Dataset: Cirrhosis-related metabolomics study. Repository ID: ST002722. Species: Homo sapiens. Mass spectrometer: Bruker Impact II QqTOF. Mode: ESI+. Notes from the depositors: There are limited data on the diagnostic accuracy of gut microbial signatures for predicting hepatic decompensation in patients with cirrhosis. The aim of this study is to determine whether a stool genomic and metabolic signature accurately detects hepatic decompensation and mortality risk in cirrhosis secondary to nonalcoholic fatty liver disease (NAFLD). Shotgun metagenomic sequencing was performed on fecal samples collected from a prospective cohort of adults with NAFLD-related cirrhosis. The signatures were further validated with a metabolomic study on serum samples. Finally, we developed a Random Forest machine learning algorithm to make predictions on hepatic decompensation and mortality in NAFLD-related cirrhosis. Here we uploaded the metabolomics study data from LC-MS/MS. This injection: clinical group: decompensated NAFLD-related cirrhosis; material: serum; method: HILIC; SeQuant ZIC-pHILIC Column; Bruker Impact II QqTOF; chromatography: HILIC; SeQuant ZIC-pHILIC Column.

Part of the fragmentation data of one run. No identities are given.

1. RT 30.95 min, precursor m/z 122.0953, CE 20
# m/z (Th)	Height
122.0977	999

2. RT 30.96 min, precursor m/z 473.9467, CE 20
# m/z (Th)	Height
464.9558	999

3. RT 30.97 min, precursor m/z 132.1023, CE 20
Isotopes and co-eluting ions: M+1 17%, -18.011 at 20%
# m/z (Th)	Height
86.0965	999

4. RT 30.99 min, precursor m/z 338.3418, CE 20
# m/z (Th)	Height
90.0549	999
338.3426	750

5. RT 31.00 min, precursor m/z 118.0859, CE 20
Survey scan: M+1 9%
# m/z (Th)	Height
72.0812	999

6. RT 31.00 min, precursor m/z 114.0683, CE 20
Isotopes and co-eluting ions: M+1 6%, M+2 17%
# m/z (Th)	Height
70.0645	999
114.0672	859

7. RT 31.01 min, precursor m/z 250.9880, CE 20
# m/z (Th)	Height
241.9882	999
223.9768	769
196.9673	731
250.9889	317

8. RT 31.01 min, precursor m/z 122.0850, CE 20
# m/z (Th)	Height
122.0981	999

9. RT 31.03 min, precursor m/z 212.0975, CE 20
# m/z (Th)	Height
212.0969	999

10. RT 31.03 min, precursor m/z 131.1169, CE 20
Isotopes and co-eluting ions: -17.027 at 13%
# m/z (Th)	Height
86.0970	999
131.1202	250

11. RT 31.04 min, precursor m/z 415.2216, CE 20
# m/z (Th)	Height
119.0863	999

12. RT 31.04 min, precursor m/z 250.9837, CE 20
# m/z (Th)	Height
223.9774	999
241.9879	851
196.9658	794

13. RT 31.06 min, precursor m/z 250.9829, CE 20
# m/z (Th)	Height
223.9770	999
196.9667	753
241.9875	724

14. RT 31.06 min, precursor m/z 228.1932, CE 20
# m/z (Th)	Height
95.0856	999
109.1013	795
67.0540	778
81.0696	753

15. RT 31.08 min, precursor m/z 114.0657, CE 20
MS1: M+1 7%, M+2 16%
# m/z (Th)	Height
70.0656	999
114.0671	799

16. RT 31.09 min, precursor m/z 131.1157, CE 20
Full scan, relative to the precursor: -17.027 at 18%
# m/z (Th)	Height
86.0966	999

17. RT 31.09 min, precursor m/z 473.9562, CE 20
# m/z (Th)	Height
473.9591	999
464.9610	698

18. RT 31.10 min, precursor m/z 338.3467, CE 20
# m/z (Th)	Height
90.0553	999
338.3428	926

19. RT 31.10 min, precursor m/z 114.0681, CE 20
# m/z (Th)	Height
70.0648	999
114.0667	813

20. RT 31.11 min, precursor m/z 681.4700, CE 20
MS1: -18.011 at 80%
# m/z (Th)	Height
663.4543	999
664.4584	441
607.3923	217
665.4644	130

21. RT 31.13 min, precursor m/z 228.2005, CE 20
# m/z (Th)	Height
95.0863	999
109.1008	648
83.0858	639
67.0538	522

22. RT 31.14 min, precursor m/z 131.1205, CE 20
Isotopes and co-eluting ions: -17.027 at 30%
# m/z (Th)	Height
86.0962	999

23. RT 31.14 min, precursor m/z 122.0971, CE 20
# m/z (Th)	Height
122.0973	999

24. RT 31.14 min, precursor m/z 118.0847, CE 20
# m/z (Th)	Height
72.0812	999

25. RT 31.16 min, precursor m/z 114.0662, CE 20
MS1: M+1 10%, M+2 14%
# m/z (Th)	Height
114.0678	999
70.0656	871

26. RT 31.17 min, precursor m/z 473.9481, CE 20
# m/z (Th)	Height
464.9579	999

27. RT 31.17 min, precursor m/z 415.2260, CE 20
# m/z (Th)	Height
119.0864	999

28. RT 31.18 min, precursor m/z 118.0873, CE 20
# m/z (Th)	Height
72.0808	999

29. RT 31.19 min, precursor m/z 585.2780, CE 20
# m/z (Th)	Height
299.1399	999

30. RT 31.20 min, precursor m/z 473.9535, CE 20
# m/z (Th)	Height
473.9554	999
464.9581	752

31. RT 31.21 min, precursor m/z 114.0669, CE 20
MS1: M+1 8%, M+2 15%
# m/z (Th)	Height
70.0650	999
114.0664	933

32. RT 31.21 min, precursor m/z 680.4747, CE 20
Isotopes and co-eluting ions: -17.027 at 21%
# m/z (Th)	Height
663.4557	999
664.4594	426
607.3954	210

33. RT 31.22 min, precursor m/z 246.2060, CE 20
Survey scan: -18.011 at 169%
# m/z (Th)	Height
246.2080	999

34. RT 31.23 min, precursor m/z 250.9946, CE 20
# m/z (Th)	Height
223.9765	999
241.9878	784
196.9671	634

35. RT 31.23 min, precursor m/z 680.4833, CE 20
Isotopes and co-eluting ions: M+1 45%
# m/z (Th)	Height
663.4557	999
664.4617	449
607.3929	194
665.4553	114

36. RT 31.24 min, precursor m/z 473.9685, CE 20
# m/z (Th)	Height
464.9596	999

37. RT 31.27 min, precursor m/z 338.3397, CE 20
# m/z (Th)	Height
90.0546	999
338.3405	767

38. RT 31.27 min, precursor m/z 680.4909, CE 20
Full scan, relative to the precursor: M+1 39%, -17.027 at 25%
# m/z (Th)	Height
663.4551	999
664.4606	468
607.3934	172
665.4571	114

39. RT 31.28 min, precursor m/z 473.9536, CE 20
# m/z (Th)	Height
464.9572	999
473.9597	902

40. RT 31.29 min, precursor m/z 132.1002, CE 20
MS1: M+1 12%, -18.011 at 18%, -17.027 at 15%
# m/z (Th)	Height
86.0965	999

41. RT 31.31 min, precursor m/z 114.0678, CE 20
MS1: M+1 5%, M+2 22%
# m/z (Th)	Height
70.0651	999
114.0664	694

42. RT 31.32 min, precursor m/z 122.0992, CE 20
# m/z (Th)	Height
122.0972	999

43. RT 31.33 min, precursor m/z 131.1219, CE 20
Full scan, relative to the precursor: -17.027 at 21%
# m/z (Th)	Height
86.0967	999

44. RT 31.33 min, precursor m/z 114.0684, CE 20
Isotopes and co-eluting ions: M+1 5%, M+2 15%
# m/z (Th)	Height
114.0672	999
70.0653	823

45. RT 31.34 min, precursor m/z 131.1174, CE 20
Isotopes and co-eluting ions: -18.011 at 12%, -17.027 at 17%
# m/z (Th)	Height
86.0966	999

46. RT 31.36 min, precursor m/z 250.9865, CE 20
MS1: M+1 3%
# m/z (Th)	Height
241.9882	999
223.9774	948
250.9892	703
196.9670	678

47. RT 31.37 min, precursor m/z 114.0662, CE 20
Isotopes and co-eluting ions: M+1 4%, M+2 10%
# m/z (Th)	Height
70.0655	999

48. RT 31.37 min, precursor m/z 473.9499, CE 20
# m/z (Th)	Height
464.9568	999

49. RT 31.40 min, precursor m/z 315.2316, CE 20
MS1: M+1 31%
# m/z (Th)	Height
91.0540	999
149.0247	371
315.2328	324

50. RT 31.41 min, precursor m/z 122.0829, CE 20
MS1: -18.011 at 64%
# m/z (Th)	Height
122.0979	999

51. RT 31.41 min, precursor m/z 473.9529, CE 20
# m/z (Th)	Height
473.9589	999
464.9652	668
